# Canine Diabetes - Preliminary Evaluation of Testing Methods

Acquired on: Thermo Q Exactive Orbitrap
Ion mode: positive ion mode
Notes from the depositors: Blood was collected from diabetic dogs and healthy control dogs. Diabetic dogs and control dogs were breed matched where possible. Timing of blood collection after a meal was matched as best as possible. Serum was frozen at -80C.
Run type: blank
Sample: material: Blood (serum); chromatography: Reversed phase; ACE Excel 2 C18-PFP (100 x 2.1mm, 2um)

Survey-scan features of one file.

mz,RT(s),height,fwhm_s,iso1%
485.1115,889,1.3e6,3,44
445.1190,889,9.2e5,3,43
463.1295,889,9.1e5,3,46
111.5217,890,5.2e6,5,-
89.5066,890,1.1e6,2,-
394.3517,891,1.2e6,7,23
89.5066,892,1.0e6,2,-
89.5066,895,1.0e6,2,-
355.2806,896,7.9e5,7,-
242.2835,897,2.8e8,5,18
83.0603,897,3.0e7,9,5
350.3254,897,9.2e5,7,19
111.5217,897,5.2e6,11,-
120.0253,897,9.1e5,7,-
111.0385,897,8.6e5,8,-
89.5065,899,9.8e5,4,-
89.5065,900,9.6e5,5,-
111.5217,906,5.1e6,2,-
89.5066,908,9.0e5,3,-
89.5066,911,8.8e5,1,-
89.5065,912,9.3e5,1,-
89.5066,915,9.1e5,2,-
89.5066,921,8.7e5,5,-
89.5066,922,9.1e5,3,-
89.5066,926,8.0e5,2,-
89.5066,929,8.3e5,2,-
89.5066,933,8.6e5,5,-
85.0760,934,9.8e5,1,-
89.5065,936,8.5e5,2,-
89.5066,937,8.1e5,1,-
554.1747,940,2.3e6,3,47
559.1301,940,8.4e5,3,49
85.0759,943,9.3e5,1,5
89.5066,944,8.2e5,3,-
89.5066,948,7.9e5,3,-
89.5066,949,8.0e5,1,-
85.0760,952,8.7e5,1,-
89.5066,953,7.9e5,2,-
85.0760,955,1.5e6,1,-
110.0714,955,9.8e5,1,5
89.5066,955,7.9e5,2,-
434.2286,957,6.1e6,91,29
256.2627,960,1.1e6,3,19
85.0760,961,1.5e6,1,-
89.5066,961,8.5e5,4,-
85.0760,966,1.1e6,1,-
85.0760,970,9.4e5,1,-
85.0760,972,1.6e6,1,5
110.0715,972,9.3e5,4,-
89.5066,973,7.8e5,2,-
85.0760,973,8.0e5,1,-
85.0760,982,8.9e5,1,-
91.5044,983,2.5e6,241,-
85.0760,983,1.7e6,1,-
110.0715,983,8.2e5,1,2
89.5066,983,7.8e5,6,-
85.0760,985,9.9e5,1,-
85.0760,986,1.1e6,1,-
85.0760,987,8.5e5,1,-
85.0760,989,1.2e6,1,-
85.0760,990,2.5e6,1,5
110.0714,990,1.1e6,1,-
391.2831,998,2.7e6,6,27
89.5066,998,8.7e5,5,-
90.5066,998,6.6e6,244,-
111.0202,1000,7.7e7,254,-
111.5217,1000,6.2e6,95,-
113.0163,1000,4.4e6,251,-
628.1936,1001,2.0e6,3,56
112.0176,1002,3.0e7,254,-
369.3506,1002,1.1e6,122,-
89.5066,1002,8.2e5,1,-
89.5066,1004,8.5e5,2,-
111.5218,1005,5.9e6,3,-
114.0163,1005,1.2e6,244,-
112.5191,1005,2.9e6,244,-
111.5218,1008,5.8e6,3,-
338.3407,1010,3.8e6,5,24
111.5217,1011,5.7e6,3,-
226.0114,1012,2.6e6,27,8
184.9851,1012,6.6e6,198,-
186.9805,1012,2.5e6,197,-
111.5217,1012,5.4e6,2,-
111.5217,1013,5.8e6,7,-
105.0423,1014,3.8e6,22,-
89.5066,1014,8.2e5,2,-
131.5333,1014,3.2e7,40,-
132.0352,1014,3.4e6,52,-
133.0326,1014,1.6e6,27,-
247.1658,1016,1.8e6,92,-
144.9818,1016,6.8e6,45,-
133.5297,1017,1.9e6,29,-
132.5310,1017,1.3e7,54,-
146.9800,1017,3.0e6,46,-
101.0709,1017,1.0e7,24,-
113.0708,1021,4.2e7,3,5
140.0815,1021,1.5e7,3,-
109.0758,1021,1.5e6,4,-
163.0974,1022,3.1e6,7,-
95.0603,1022,2.5e6,6,5
